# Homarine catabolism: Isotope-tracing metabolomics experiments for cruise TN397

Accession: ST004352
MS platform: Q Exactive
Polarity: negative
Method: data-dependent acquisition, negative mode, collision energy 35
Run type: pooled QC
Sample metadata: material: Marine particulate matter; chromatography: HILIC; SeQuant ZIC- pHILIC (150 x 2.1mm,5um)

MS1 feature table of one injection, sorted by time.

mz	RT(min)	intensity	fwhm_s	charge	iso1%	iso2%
122.035	16.02	1.5e5	2	-	-	-
133.984	16.02	1.1e5	34	-	-	-
116.927	16.02	2.8e5	13	-	-	-
61.017	16.02	1.6e5	2	-	-	-
61.001	16.03	1.3e5	3	-	-	-
122.035	16.06	1.6e5	5	1	7	-
80.964	16.06	2.8e5	9	-	-	-
61.115	16.07	9.3e4	2	-	-	-
61.017	16.07	4.8e5	1	-	-	-
80.964	16.09	2.8e5	3	-	-	-
131.035	16.09	1.4e5	3	-	-	-
61.017	16.13	4.4e5	3	-	-	-
101.060	16.13	1.3e5	49	-	-	-
80.964	16.14	2.8e5	2	-	-	-
93.033	16.15	1.7e5	10	-	-	-
122.035	16.15	1.7e5	2	-	-	-
92.024	16.16	3.5e5	19	-	-	-
131.035	16.16	1.8e5	5	-	-	-
61.017	16.16	3.1e5	1	-	-	-
122.035	16.17	1.6e5	2	-	-	-
111.055	16.18	1.5e5	4	-	-	-
121.028	16.18	1.1e5	10	-	-	-
61.115	16.18	1.0e5	2	-	-	-
80.964	16.19	2.6e5	4	-	-	-
92.024	16.22	3.0e5	1	-	-	-
122.035	16.22	1.6e5	4	-	-	-
61.016	16.23	4.9e5	3	-	-	-
116.927	16.24	2.7e5	2	-	-	-
92.024	16.25	3.0e5	3	-	-	-
61.017	16.25	4.5e5	1	-	-	-
131.035	16.25	1.4e5	6	-	-	-
116.927	16.27	2.5e5	2	-	-	-
99.019	16.28	1.3e5	1	-	-	-
80.964	16.30	2.8e5	7	-	-	-
81.045	16.31	2.6e5	5	1	6	-
99.019	16.32	1.4e5	6	-	-	-
115.075	16.33	2.0e5	90	-	-	-
82.040	16.33	3.3e5	30	-	-	-
97.040	16.33	1.5e5	32	-	-	-
76.969	16.36	1.1e5	130	-	-	-
122.035	16.37	1.7e5	2	-	-	-
61.115	16.38	1.2e5	4	-	-	-
132.056	16.40	3.7e5	18	-	-	-
122.035	16.40	1.9e5	4	-	-	-
61.016	16.40	5.7e5	1	1	4	4
61.017	16.41	5.4e5	2	-	-	-
93.033	16.42	1.6e5	26	-	-	-
124.051	16.43	1.7e5	14	-	-	-
61.001	16.45	1.6e5	3	-	-	-
99.019	16.47	1.4e5	5	-	-	-
61.017	16.48	4.3e5	2	-	-	-
132.056	16.48	3.5e5	3	-	-	-
82.029	16.48	2.6e5	7	-	-	-
122.035	16.48	1.8e5	4	-	-	-
76.987	16.50	1.4e5	1	-	-	-
61.017	16.50	3.9e5	4	-	-	-
99.019	16.51	1.3e5	5	-	-	-
82.029	16.52	2.8e5	5	-	-	-
122.035	16.55	1.6e5	3	-	-	-
61.017	16.57	4.8e5	1	-	-	-
81.045	16.57	2.9e5	15	1	7	-
76.990	16.58	3.6e5	59	-	-	-
61.017	16.59	2.5e5	2	-	-	-
95.024	16.59	2.0e5	32	-	-	-
122.035	16.59	2.0e5	2	-	-	-
61.115	16.59	1.2e5	1	-	-	-
61.017	16.62	4.3e5	1	-	-	-
82.040	16.62	3.2e5	2	1	4	-
122.035	16.62	1.9e5	2	-	-	-
61.017	16.64	4.4e5	2	-	-	-
110.035	16.65	9.8e4	2	-	-	-
99.019	16.66	1.7e5	7	-	-	-
61.001	16.66	1.4e5	4	-	-	-
61.017	16.67	2.5e5	2	-	-	-
82.040	16.67	3.6e5	6	-	-	-
122.035	16.67	1.9e5	2	-	-	-
61.115	16.71	1.2e5	2	-	-	-
121.028	16.72	1.2e5	30	-	-	-
122.035	16.74	1.9e5	3	-	-	-
132.983	16.75	4.5e5	84	-	-	-
61.017	16.75	4.9e5	1	-	-	-
80.964	16.75	3.1e5	30	-	-	-
93.033	16.75	1.6e5	14	-	-	-
61.017	16.76	4.1e5	1	-	-	-
82.029	16.78	2.9e5	14	-	-	-
61.001	16.78	1.5e5	1	-	-	-
96.959	16.80	6.0e5	2	-	-	-
122.035	16.81	1.7e5	1	-	-	-
61.017	16.81	4.7e5	3	-	-	-
81.045	16.81	3.1e5	13	-	-	-
61.017	16.81	2.8e5	1	-	-	-
97.040	16.81	1.6e5	30	-	-	-
61.001	16.83	1.5e5	4	-	-	-
122.035	16.84	2.1e5	2	-	-	-
90.009	16.84	1.5e5	15	-	-	-
105.045	16.84	2.5e5	32	-	-	-
61.115	16.86	1.4e5	1	-	-	-
61.017	16.87	3.4e5	1	-	-	-
81.045	16.87	3.0e5	1	-	-	-
89.013	16.88	9.1e4	12	-	-	-
96.959	16.89	5.8e5	7	-	-	-
82.040	16.89	3.5e5	7	-	-	-
111.055	16.90	1.8e5	42	1	10	9
144.056	16.90	9.0e4	18	-	-	-
61.017	16.90	2.7e5	1	-	-	-
82.029	16.91	3.4e5	7	-	-	-
122.035	16.91	2.5e5	4	-	-	-
122.035	16.93	2.1e5	1	-	-	-
61.115	16.94	1.2e5	1	-	-	-
61.001	16.94	1.5e5	2	-	-	-
87.008	16.94	1.2e5	13	-	-	-
132.983	16.96	5.0e5	79	-	-	-
61.017	16.96	3.8e5	2	-	-	-
80.964	16.96	3.4e5	10	-	-	-
91.021	16.96	1.7e5	79	-	-	-
121.029	16.96	1.2e5	12	-	-	-
96.959	16.96	5.2e5	4	-	-	-
76.990	16.96	3.8e5	14	-	-	-
105.045	16.96	2.8e5	6	-	-	-
61.115	16.96	1.2e5	2	-	-	-
116.927	16.98	5.5e5	36	-	-	-
132.056	16.98	5.2e5	32	-	-	-
82.040	16.98	4.0e5	5	-	-	-
81.045	16.98	3.8e5	7	-	-	-
95.024	16.98	2.3e5	20	-	-	-
134.894	16.98	1.0e5	15	-	-	-
122.035	16.98	2.5e5	4	-	-	-
61.017	17.00	4.2e5	2	-	-	-
80.964	17.01	3.2e5	2	-	-	-
96.959	17.02	5.2e5	2	-	-	-
81.045	17.02	3.4e5	2	-	-	-
87.008	17.02	1.2e5	6	-	-	-
82.029	17.02	3.7e5	5	-	-	-
124.051	17.02	2.1e5	25	-	-	-
61.017	17.04	2.6e5	2	-	-	-
61.017	17.05	2.3e5	2	-	-	-
122.035	17.05	3.0e5	1	-	-	-
96.959	17.07	4.9e5	3	-	-	-
61.017	17.07	3.6e5	1	-	-	-
80.964	17.09	3.1e5	4	-	-	-
122.035	17.09	3.0e5	2	-	-	-
61.001	17.09	1.4e5	2	-	-	-
61.115	17.09	1.1e5	3	-	-	-
133.984	17.11	1.3e5	58	-	-	-
96.959	17.12	5.0e5	2	-	-	-
81.045	17.12	4.2e5	10	-	-	-
137.035	17.12	9.4e4	22	-	-	-
105.045	17.12	3.1e5	7	-	-	-
122.035	17.12	2.7e5	3	-	-	-
110.035	17.12	2.5e5	10	-	-	-
61.017	17.14	4.6e5	3	-	-	-
61.017	17.15	4.9e5	2	-	-	-
209.009	17.15	1.4e5	7	-	-	-
80.964	17.15	3.4e5	6	-	-	-
61.002	17.15	1.1e5	1	-	-	-
76.987	17.16	2.1e5	5	-	-	-
121.029	17.16	1.3e5	12	-	-	-
105.045	17.18	3.1e5	4	-	-	-
122.035	17.18	2.7e5	4	-	-	-
76.990	17.18	3.6e5	7	-	-	-
82.029	17.19	3.7e5	11	-	-	-
95.024	17.19	2.9e5	14	-	-	-
80.964	17.20	3.3e5	2	-	-	-
121.029	17.22	1.2e5	6	-	-	-
82.029	17.23	4.2e5	3	-	-	-
122.035	17.23	2.9e5	2	-	-	-
61.017	17.24	2.5e5	2	-	-	-
89.023	17.24	9.3e4	128	-	-	-
81.045	17.24	3.7e5	3	-	-	-
98.024	17.24	2.0e5	9	-	-	-
95.024	17.25	2.8e5	9	-	-	-
99.019	17.25	2.2e5	36	-	-	-
96.959	17.25	4.3e5	4	-	-	-
122.035	17.25	2.7e5	1	-	-	-
76.990	17.26	3.5e5	7	-	-	-
82.040	17.27	4.5e5	27	-	-	-
81.045	17.27	4.1e5	3	-	-	-
111.055	17.27	2.1e5	26	-	-	-
122.035	17.27	2.6e5	2	1	8	-
82.029	17.29	3.6e5	1	-	-	-
81.045	17.31	3.8e5	2	-	-	-
122.035	17.31	2.9e5	3	-	-	-
61.017	17.32	4.4e5	2	-	-	-
61.001	17.33	1.8e5	2	-	-	-
87.008	17.33	1.4e5	76	-	-	-
61.017	17.35	4.7e5	1	-	-	-
105.045	17.35	3.4e5	11	-	-	-
134.894	17.36	1.0e5	10	-	-	-
116.927	17.37	5.5e5	12	-	-	-
96.959	17.38	3.8e5	1	-	-	-
81.045	17.39	4.4e5	4	-	-	-
122.035	17.39	3.3e5	4	1	8	-
95.024	17.39	2.8e5	2	-	-	-
107.024	17.39	2.4e5	48	1	5	-
87.044	17.40	2.0e5	40	-	-	-
96.959	17.40	3.9e5	3	-	-	-
122.035	17.40	2.5e5	1	-	-	-
98.966	17.42	5.6e5	35	-	-	-
82.029	17.42	4.2e5	14	-	-	-
136.051	17.42	3.3e5	50	-	-	-
